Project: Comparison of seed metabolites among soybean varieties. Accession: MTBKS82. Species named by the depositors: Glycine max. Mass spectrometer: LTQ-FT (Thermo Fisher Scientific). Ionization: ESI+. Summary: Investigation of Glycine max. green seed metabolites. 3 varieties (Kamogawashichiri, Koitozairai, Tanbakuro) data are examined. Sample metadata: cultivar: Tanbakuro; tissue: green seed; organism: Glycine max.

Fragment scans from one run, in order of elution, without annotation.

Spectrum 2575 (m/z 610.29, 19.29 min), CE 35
174.26 3.1
192.21 2.4
195.09 15.7
224.25 4.3
236.34 4.7
336.29 2.7
348.28 2.3
365.27 13.5
366.24 4.8
368.15 12.2
369.28 2.2
380.43 2.3
395.44 3.5
396.59 10.8
397.28 97.4
398.30 26.4
399.29 3.8
434.18 3.2
436.19 12.6
437.27 3.9
448.26 100.0
449.25 19.9
450.35 4.4
560.26 2.2
577.31 24.3
578.33 10.7
591.33 3.1
592.46 2.9

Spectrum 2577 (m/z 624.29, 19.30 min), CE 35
191.15 2.1
195.15 4.3
209.25 42.6
210.21 2.8
227.21 6.8
241.19 2.2
327.14 2.1
341.29 5.6
345.02 2.6
363.39 2.6
381.26 8.7
395.35 18.8
411.29 8.0
412.65 3.8
413.28 39.4
436.40 2.8
438.98 3.6
450.46 3.8
456.57 2.1
457.20 7.0
475.07 7.0
475.88 2.2
593.33 13.8
607.33 100.0
608.43 12.8

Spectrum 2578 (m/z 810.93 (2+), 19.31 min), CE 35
308.28 3.6
657.15 3.5
658.10 5.2
666.13 19.0
667.00 6.0
680.09 93.6
681.06 16.8
722.72 28.1
723.78 4.4
727.80 14.0
736.42 82.4
737.07 100.0
738.10 6.2
788.06 30.9
788.95 7.7
793.34 17.8
794.20 3.7
994.50 4.4
995.45 5.4
1065.57 13.3
1066.47 9.3
1136.71 4.1
1164.63 32.1
1165.60 19.2
1166.55 6.6
1221.63 17.2
1222.61 8.8
1358.66 4.6

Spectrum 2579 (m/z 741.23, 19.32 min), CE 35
287.11 100.0
433.21 6.5
449.05 9.8
579.16 3.0
595.16 15.3
691.08 6.7

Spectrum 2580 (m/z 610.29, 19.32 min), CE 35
174.15 3.5
195.22 17.0
196.25 2.2
224.15 2.3
236.31 11.2
336.28 2.1
337.29 2.1
365.25 14.3
366.35 5.3
368.10 13.6
369.24 2.6
380.32 3.2
395.31 4.8
396.50 7.9
397.30 99.3
398.29 22.9
399.35 3.8
404.34 2.0
434.23 2.4
436.21 14.1
437.23 3.1
448.25 100.0
449.26 23.7
450.33 4.4
577.33 22.6
578.43 8.3
592.30 4.2

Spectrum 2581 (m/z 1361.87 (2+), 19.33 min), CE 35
1266.16 9.6
1267.94 10.6
1295.17 9.9
1310.57 11.4
1337.54 43.9
1340.32 24.1
1548.27 9.7
1562.86 17.1
1565.71 9.1
1567.08 9.4
1570.95 12.6
1571.89 35.1
1572.68 11.8
1577.35 11.7
1578.15 16.2
1580.05 19.7
1584.72 18.8
1585.76 12.2
1587.97 18.0
1589.22 17.8
1591.88 8.6
1599.20 16.9
1601.14 15.3
1605.12 9.5
1607.89 62.0
1608.62 34.4
1611.61 100.0
1613.99 52.7

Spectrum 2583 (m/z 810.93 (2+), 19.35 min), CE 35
308.30 2.9
439.29 2.2
456.27 2.7
538.39 3.1
666.14 15.1
667.06 3.3
679.82 39.1
680.59 37.3
681.54 3.0
722.63 14.8
723.38 3.5
727.72 4.9
728.51 3.2
736.63 100.0
737.59 16.8
787.88 10.0
788.59 12.0
793.23 6.8
794.02 3.8
994.51 4.3
995.79 2.7
1065.57 9.3
1066.64 5.0
1164.56 17.9
1165.62 10.0
1166.62 3.4
1221.67 7.4
1222.61 5.0

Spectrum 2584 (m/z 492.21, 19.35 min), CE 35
145.17 3.1
163.10 4.9
167.12 3.4
191.21 9.6
209.19 13.9
225.15 3.5
227.12 100.0
228.24 4.1
242.90 4.0
270.98 2.1
288.95 15.8
306.79 10.4
395.19 8.0
396.18 2.1
421.14 16.6
422.27 3.8
439.03 30.7
440.15 2.3
456.90 37.8
457.85 2.6
473.47 2.8
474.26 6.4
474.99 4.3

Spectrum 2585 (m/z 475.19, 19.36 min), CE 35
150.02 2.6
163.00 5.3
191.04 14.7
208.01 2.3
209.22 11.2
217.00 4.3
227.25 100.0
294.90 2.3
313.05 2.2
317.29 4.1
324.40 2.8
335.42 5.8
337.13 2.4
343.27 4.1
347.30 2.6
383.50 2.9
389.50 2.9
395.34 9.7
408.84 2.3
410.92 3.1
419.64 6.0
421.13 10.0
439.00 24.8
455.35 2.6
456.93 89.9
457.69 4.9
460.62 4.3
463.44 7.0

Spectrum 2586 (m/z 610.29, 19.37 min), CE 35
174.18 2.9
192.13 2.5
195.23 17.3
196.25 2.2
224.17 3.8
236.23 7.8
336.43 2.7
365.23 12.8
366.25 5.4
368.21 12.5
369.28 3.9
395.18 3.8
396.38 9.3
397.32 100.0
398.30 34.6
399.36 2.7
434.38 2.4
436.30 17.4
437.26 2.2
448.28 99.6
449.34 27.5
450.44 4.1
577.37 26.7
578.44 8.3
579.33 2.2
591.39 3.7
592.36 5.2
593.25 3.3

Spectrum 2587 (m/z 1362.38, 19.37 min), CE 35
503.89 5.3
519.23 3.4
665.48 11.5
727.17 3.4
802.07 25.5
893.49 24.6
973.59 3.9
1043.83 8.4
1091.85 9.8
1101.11 36.1
1102.52 32.5
1286.40 44.8
1296.84 35.7
1302.65 8.0
1304.47 14.2
1312.92 4.7
1315.77 34.7
1318.68 62.5
1321.14 12.9
1323.79 7.8
1327.52 70.9
1337.22 44.0
1338.97 58.1
1340.05 100.0
1340.95 2.3
1343.25 5.8
1347.17 3.2

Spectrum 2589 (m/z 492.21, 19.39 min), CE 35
167.19 2.3
191.14 7.6
209.21 13.2
227.16 100.0
228.25 7.1
289.10 3.7
306.94 2.3
317.07 3.0
395.23 7.5
421.14 15.8
422.12 2.7
438.97 22.7
440.17 2.2
456.31 5.9
457.04 34.4
458.11 3.8
474.37 3.5
474.98 3.1

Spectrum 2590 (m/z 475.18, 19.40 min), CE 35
173.16 2.0
191.11 13.2
209.24 11.9
227.12 100.0
317.20 2.1
395.10 4.1
421.30 17.2
425.10 2.7
430.28 2.1
439.09 25.3
456.21 5.8
456.98 60.8

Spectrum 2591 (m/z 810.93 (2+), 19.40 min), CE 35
308.36 5.4
456.35 3.6
538.30 3.3
666.13 27.5
667.07 7.3
671.28 5.5
680.06 97.5
680.97 22.8
681.58 5.0
722.67 23.4
723.46 8.2
728.05 5.3
736.39 79.1
737.10 100.0
738.03 9.7
788.09 31.4
788.85 9.5
793.30 12.0
794.10 7.4
994.54 5.8
1065.47 13.7
1066.55 8.6
1164.67 28.5
1165.60 17.9
1166.67 7.9
1221.52 13.0
1222.69 7.8
1223.63 4.0

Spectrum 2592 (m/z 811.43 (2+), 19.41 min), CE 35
308.37 3.4
456.33 2.1
666.14 13.3
667.18 3.0
671.35 2.1
679.85 27.9
680.59 26.8
681.50 2.9
722.44 7.6
723.10 4.8
727.80 4.2
736.68 100.0
737.68 14.8
788.13 13.7
789.06 3.6
792.89 3.0
793.65 6.6
994.51 3.4
1065.52 7.0
1066.58 3.3
1067.53 2.4
1164.54 13.4
1165.54 9.3
1166.62 2.8
1221.65 6.7
1222.66 4.1
1223.77 2.4

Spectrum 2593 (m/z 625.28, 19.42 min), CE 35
195.07 3.1
363.24 4.7
381.28 8.8
395.35 13.7
396.48 2.2
411.33 5.6
413.31 49.1
414.32 12.1
422.29 2.4
448.40 3.4
591.15 2.1
593.33 13.0
594.30 5.8
607.31 100.0
608.28 36.0
609.36 4.0

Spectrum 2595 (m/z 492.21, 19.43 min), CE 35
167.19 2.1
191.16 9.7
209.21 13.4
227.17 100.0
228.16 4.8
317.19 2.3
395.19 8.3
421.25 17.8
439.02 23.1
456.89 41.9
458.03 2.7
474.93 6.0

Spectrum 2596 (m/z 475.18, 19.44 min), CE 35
167.16 5.1
191.09 6.8
208.39 5.1
209.27 13.6
227.13 100.0
395.18 11.0
421.34 25.7
431.08 2.1
439.11 31.4
456.20 11.1
457.05 58.1

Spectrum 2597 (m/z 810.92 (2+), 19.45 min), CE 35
308.31 2.8
421.34 2.2
456.35 2.3
666.04 20.7
666.99 4.2
679.83 31.7
680.46 23.8
681.09 12.0
722.42 10.1
723.27 7.1
727.77 5.1
728.40 2.8
736.62 100.0
737.62 21.7
787.85 9.6
788.68 10.1
793.22 7.5
794.17 3.7
994.50 5.3
995.61 2.6
1065.49 8.5
1066.56 6.3
1164.64 18.3
1165.67 11.0
1166.62 4.6
1221.66 9.4
1222.68 4.8
1223.69 2.6

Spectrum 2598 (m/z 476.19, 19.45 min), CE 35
163.25 2.6
191.19 10.2
193.33 2.5
209.22 11.7
227.19 100.0
228.24 12.6
318.27 3.2
329.79 2.2
395.36 5.9
396.30 3.0
421.15 11.3
422.07 7.6
439.12 23.9
440.42 6.8
441.10 2.2
456.89 68.5
457.86 23.1

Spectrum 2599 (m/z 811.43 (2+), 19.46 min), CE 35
308.26 4.0
439.33 3.9
538.36 3.5
666.09 28.1
666.97 5.6
680.13 86.3
681.07 17.8
722.63 27.7
723.55 6.2
727.34 4.5
728.01 7.3
736.36 100.0
736.97 64.7
737.58 37.6
788.07 26.3
789.06 10.0
793.73 14.9
994.53 8.1
995.45 4.6
1065.56 15.9
1066.47 8.6
1067.74 4.0
1164.66 33.9
1165.65 16.1
1166.68 8.7
1221.55 14.1
1222.60 8.6
1223.68 5.4

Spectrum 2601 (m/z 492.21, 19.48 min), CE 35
191.26 9.0
209.29 14.4
227.15 100.0
228.12 6.9
317.21 2.7
395.19 7.7
421.14 16.4
422.21 3.2
439.02 21.1
440.11 2.6
456.27 3.8
456.99 38.5
457.93 3.1
474.95 5.0

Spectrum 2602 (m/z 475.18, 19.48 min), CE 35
191.24 6.1
197.01 2.1
207.31 4.3
208.32 6.6
209.27 13.3
225.27 4.0
227.22 100.0
344.05 3.3
383.23 2.2
395.25 13.3
421.26 27.0
431.30 2.3
438.51 7.7
439.19 22.0
456.27 12.8
457.11 61.2

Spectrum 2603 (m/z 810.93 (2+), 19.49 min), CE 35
308.27 2.7
666.04 16.4
666.84 4.2
680.08 58.2
681.02 13.6
722.55 12.0
723.63 3.9
727.38 5.2
728.24 5.5
736.66 100.0
737.62 15.6
787.90 6.7
788.68 7.5
792.64 3.0
793.66 5.7
994.49 2.9
995.59 2.4
1037.63 2.5
1065.55 9.8
1066.64 3.4
1067.63 2.1
1164.56 15.6
1165.63 11.9
1166.70 3.3
1221.63 9.3
1222.69 4.0
1223.68 2.9

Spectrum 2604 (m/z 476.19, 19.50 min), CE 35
143.48 3.0
163.03 3.0
167.35 4.1
173.10 4.4
191.23 4.6
209.18 8.3
227.19 100.0
228.13 13.5
247.42 2.7
315.12 2.1
344.20 5.9
345.23 2.5
391.58 2.8
395.14 5.2
395.77 3.7
414.72 2.5
421.27 6.2
429.08 2.3
438.96 23.5
440.24 6.5
456.37 10.1
457.02 86.5
458.02 21.9
460.10 2.2

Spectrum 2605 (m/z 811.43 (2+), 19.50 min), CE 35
308.33 2.6
665.83 9.0
666.60 12.4
680.13 56.0
681.09 10.6
722.66 10.7
723.46 3.3
727.71 5.9
736.59 100.0
737.59 18.1
788.10 17.7
789.16 4.2
793.67 9.7
794.55 2.5
994.42 3.7
995.59 2.8
1065.55 9.2
1066.58 4.4
1164.62 16.6
1165.62 11.2
1166.68 3.8
1221.55 8.9
1222.57 4.6

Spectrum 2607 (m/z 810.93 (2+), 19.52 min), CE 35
308.25 2.2
439.17 2.1
666.20 18.5
667.27 3.9
671.87 2.8
679.85 29.8
680.58 25.8
681.69 3.1
682.85 2.7
722.60 13.8
723.90 3.4
727.62 4.7
728.41 3.9
736.68 100.0
737.62 19.9
788.19 14.2
789.16 7.1
793.06 4.9
793.86 5.2
994.45 4.8
1065.66 6.3
1066.57 5.1
1164.59 16.6
1165.62 11.0
1166.67 4.1
1221.58 8.5
1222.64 4.8
1223.45 2.3

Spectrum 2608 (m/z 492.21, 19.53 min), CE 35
149.14 2.1
167.23 2.3
191.23 11.2
209.17 43.3
227.13 100.0
228.25 6.2
395.12 8.0
421.23 19.1
422.20 2.4
439.03 29.5
440.04 4.0
456.89 53.1
458.00 3.2
474.90 15.2

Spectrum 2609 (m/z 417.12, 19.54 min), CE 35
255.12 100.0
256.11 12.6
399.12 2.0

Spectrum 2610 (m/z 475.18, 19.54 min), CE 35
146.99 4.7
148.93 5.6
161.16 5.9
173.15 4.1
189.13 5.2
191.19 11.2
207.11 19.2
208.25 32.5
209.29 25.6
225.20 13.4
225.99 3.7
227.24 74.1
231.12 4.3
247.25 10.7
333.27 4.3
344.17 14.9
345.34 4.8
353.12 4.3
383.19 12.9
395.20 6.6
409.20 4.3
421.25 13.6
438.08 10.5
439.17 34.6
440.35 13.5
455.60 25.0
457.05 100.0
458.31 7.5

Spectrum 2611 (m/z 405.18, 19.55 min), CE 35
120.04 12.9
156.98 5.4
166.13 43.7
195.30 12.6
209.34 9.3
225.05 32.5
227.24 15.5
243.55 5.0
248.39 6.3
249.30 4.5
265.26 5.7
270.14 17.5
284.71 5.0
337.15 10.3
338.07 4.1
342.40 4.9
351.02 17.6
357.09 4.2
358.23 39.4
359.31 4.0
360.64 6.9
368.49 9.8
369.26 5.7
370.21 9.5
370.99 9.8
386.34 42.9
387.21 100.0
388.14 9.2

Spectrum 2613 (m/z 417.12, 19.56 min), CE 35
255.08 100.0
256.23 14.0

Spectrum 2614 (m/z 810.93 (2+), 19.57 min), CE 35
308.13 3.3
421.43 2.1
538.26 2.7
609.32 2.3
666.18 19.1
680.09 64.9
681.02 16.5
722.64 19.2
723.48 3.0
727.43 2.2
728.22 4.8
736.60 100.0
737.59 26.4
780.44 3.3
788.07 10.9
789.07 4.8
792.78 2.0
793.54 7.8
994.58 4.5
1065.50 9.6
1066.57 5.6
1164.60 19.6
1165.61 11.9
1166.59 4.0
1221.66 8.7
1222.60 5.7
1223.67 2.1

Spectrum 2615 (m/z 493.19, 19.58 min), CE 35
151.17 3.4
161.13 3.1
165.20 2.2
167.29 4.3
173.24 3.2
191.17 8.8
207.12 10.3
209.16 100.0
210.12 10.1
225.04 15.6
227.17 73.6
228.13 8.4
248.94 2.3
299.24 19.5
316.85 37.6
377.23 2.1
383.24 2.9
395.26 4.1
401.29 8.3
421.21 8.6
422.29 3.9
439.16 32.5
440.12 4.5
456.41 11.0
457.04 66.2
458.04 7.6
475.00 64.2
475.94 5.9

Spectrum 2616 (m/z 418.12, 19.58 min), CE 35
255.13 100.0
256.18 15.1

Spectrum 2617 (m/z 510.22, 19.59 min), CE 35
207.12 2.7
225.18 3.3
299.22 7.0
316.94 65.7
401.22 6.5
457.27 3.9
474.99 72.9
491.07 2.9
492.23 12.5
492.87 100.0
493.94 2.9

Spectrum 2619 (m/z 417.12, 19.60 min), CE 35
255.10 100.0
256.22 13.6

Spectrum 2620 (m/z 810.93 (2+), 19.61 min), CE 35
308.26 3.0
439.30 2.5
456.28 2.3
666.15 16.9
667.18 4.2
680.14 64.5
681.14 8.2
722.69 18.3
723.45 3.2
727.69 7.7
736.64 100.0
737.58 20.3
779.94 2.4
788.19 14.4
789.00 3.5
793.33 4.5
793.95 3.0
994.54 2.8
995.56 2.2
1065.54 8.0
1066.48 5.0
1067.72 2.2
1164.57 20.4
1165.60 13.0
1166.62 4.8
1221.61 8.4
1222.54 6.1
1223.47 2.4

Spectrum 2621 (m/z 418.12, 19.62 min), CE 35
255.16 100.0
256.15 16.3
257.27 2.1

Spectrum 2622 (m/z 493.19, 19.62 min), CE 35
161.16 4.3
167.13 6.0
173.09 3.9
175.17 3.2
189.23 4.2
191.28 6.2
206.95 9.4
209.23 100.0
210.24 10.8
225.16 8.3
227.09 52.2
228.12 11.5
299.22 29.8
317.08 48.8
335.14 6.2
395.19 5.2
401.21 8.9
421.32 9.8
439.07 26.6
440.06 8.6
456.35 10.9
457.12 64.3
458.06 12.3
473.39 3.7
474.22 4.2
474.99 81.1
475.88 5.8
476.52 5.7

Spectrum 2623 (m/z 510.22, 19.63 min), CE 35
181.24 2.5
207.28 3.5
225.10 2.3
299.24 9.1
316.89 66.1
401.33 4.5
457.26 5.8
463.02 4.1
473.29 3.1
474.47 11.0
475.07 75.0
476.10 2.6
489.38 3.3
490.63 2.6
491.33 16.6
492.28 20.1
492.92 100.0
499.99 2.5

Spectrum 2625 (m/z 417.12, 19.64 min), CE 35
255.10 100.0
256.12 12.2

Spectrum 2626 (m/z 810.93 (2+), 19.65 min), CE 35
308.30 3.8
439.45 2.4
665.78 11.1
666.61 15.1
671.42 2.6
679.84 27.1
680.58 33.4
681.44 3.8
722.66 16.3
723.67 3.9
727.81 4.1
736.64 100.0
737.50 22.4
780.41 2.5
788.08 14.2
789.14 2.9
793.57 5.5
994.56 4.2
995.58 3.7
1065.54 8.1
1066.61 4.4
1164.58 20.9
1165.50 11.6
1166.58 4.7
1221.55 10.2
1222.59 6.6

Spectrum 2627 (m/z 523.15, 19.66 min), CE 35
253.21 3.1
257.22 17.4
263.35 3.2
271.26 4.1
281.14 32.2
297.04 5.5
299.12 100.0
300.25 10.0
317.11 8.7
323.12 86.2
324.17 14.8
341.19 2.7
347.03 4.0
361.09 7.0
365.03 23.9
366.30 4.5
383.13 37.6
384.22 4.3
401.13 38.3
402.85 77.2
404.06 8.7
419.06 3.3
450.97 2.5
469.31 5.7
487.08 10.4
504.09 2.8
505.06 34.6
506.01 8.2

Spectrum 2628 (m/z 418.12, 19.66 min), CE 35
255.14 100.0
256.10 15.3

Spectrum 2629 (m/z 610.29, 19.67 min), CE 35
174.14 3.7
195.13 16.8
224.27 2.7
236.24 9.6
287.00 2.7
336.15 2.1
337.30 2.2
348.21 4.5
365.24 11.1
366.15 5.1
368.16 17.2
369.35 2.5
381.29 2.1
395.29 3.3
396.46 12.6
397.24 93.6
398.28 24.5
399.28 2.9
434.26 2.7
436.28 11.9
448.28 100.0
449.31 30.7
450.33 3.1
576.75 2.1
577.38 22.1
578.36 10.4
592.40 4.0
593.33 2.2

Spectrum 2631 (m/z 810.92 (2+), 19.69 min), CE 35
439.15 3.2
666.10 32.8
667.10 4.6
679.80 60.2
680.53 45.3
681.41 6.7
722.38 15.7
723.17 10.2
727.82 15.8
736.42 99.6
737.07 100.0
738.07 8.6
788.19 27.5
789.16 3.3
792.71 4.9
793.53 12.4
794.60 3.8
995.47 3.6
1065.52 16.8
1066.61 7.6
1136.76 3.3
1137.55 3.3
1164.58 32.3
1165.56 18.2
1166.75 6.9
1221.51 16.2
1222.63 8.1
1223.88 3.6

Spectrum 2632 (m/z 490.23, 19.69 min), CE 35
171.27 2.4
189.20 100.0
207.14 13.6
225.18 42.7
231.08 2.9
248.92 7.7
266.79 2.1
418.92 8.0
436.54 9.6
437.16 7.2
454.03 9.0
454.94 37.9
471.81 5.0
473.04 26.4

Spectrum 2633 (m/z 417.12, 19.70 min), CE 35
255.13 100.0
256.21 13.8

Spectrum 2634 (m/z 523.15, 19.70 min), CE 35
207.32 9.1
225.10 8.2
243.07 4.5
257.28 26.6
271.11 6.6
272.36 7.1
273.16 8.2
281.08 35.4
299.15 100.0
300.25 10.3
317.26 24.9
323.21 86.3
324.39 14.9
347.25 8.0
353.35 4.5
360.33 13.9
365.05 36.9
383.14 47.3
387.03 6.3
401.24 39.9
402.94 86.2
403.83 11.6
451.37 9.4
469.01 12.2
475.18 5.3
487.09 29.5
505.06 74.0
506.26 5.7

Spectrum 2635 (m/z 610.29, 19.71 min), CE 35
174.31 2.3
192.18 2.1
195.20 17.6
196.19 2.1
224.21 2.5
236.29 7.5
365.35 11.2
366.38 5.4
368.27 9.2
369.24 2.7
381.30 2.5
395.35 3.8
396.55 9.7
397.30 98.3
398.29 23.5
399.31 3.5
434.23 3.0
436.20 16.0
437.23 2.0
448.27 100.0
449.30 23.8
450.21 4.4
577.33 24.3
578.38 8.3
591.23 2.1
592.16 3.3
